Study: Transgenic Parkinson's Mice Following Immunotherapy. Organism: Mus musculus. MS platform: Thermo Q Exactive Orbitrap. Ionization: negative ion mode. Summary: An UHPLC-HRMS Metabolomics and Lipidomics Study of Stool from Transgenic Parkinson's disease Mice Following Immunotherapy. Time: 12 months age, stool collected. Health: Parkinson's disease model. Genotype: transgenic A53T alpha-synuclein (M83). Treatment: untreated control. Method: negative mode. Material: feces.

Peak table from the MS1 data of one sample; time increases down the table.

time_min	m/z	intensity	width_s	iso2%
11.98	576.864	1.3e4	103	-
11.99	248.932	1.6e4	7	-
11.99	384.879	1.3e4	5	-
12.00	248.997	2.3e4	4	-
12.00	385.005	1.7e4	4	-
12.00	521.019	1.4e4	4	-
12.04	704.959	1.4e4	56	-
12.05	248.974	6.0e4	22	-
12.06	384.915	3.5e4	11	-
12.06	249.013	1.4e4	4	-
12.10	248.981	1.8e4	32	-
12.10	248.914	1.8e4	4	-
12.10	520.974	1.4e4	67	-
12.10	248.927	1.8e4	2	-
12.10	384.874	1.4e4	3	-
12.12	249.006	1.4e4	4	-
12.13	295.227	1.3e4	8	-
12.14	248.994	2.7e4	8	-
12.18	384.915	3.5e4	3	-
12.19	824.660	4.2e4	12	-
12.24	248.998	3.9e4	6	-
12.24	385.010	2.7e4	5	-
12.24	248.926	2.6e4	11	-
12.24	521.026	2.3e4	7	-
12.24	520.800	1.9e4	10	-
12.24	384.853	1.7e4	7	-
12.24	520.781	1.5e4	10	-
12.24	756.672	1.3e4	12	-
12.26	248.918	2.5e4	10	-
12.26	384.902	2.1e4	44	-
12.31	249.000	2.2e4	5	-
12.33	850.639	1.3e4	8	-
12.37	384.895	1.7e4	13	-
12.37	803.068	1.4e4	4	-
12.39	249.002	3.6e4	3	-
12.39	248.922	3.1e4	14	-
12.39	227.014	1.7e4	13	-
12.39	765.643	1.5e4	11	-
12.39	226.945	1.3e4	5	-
12.39	248.916	2.3e4	4	-
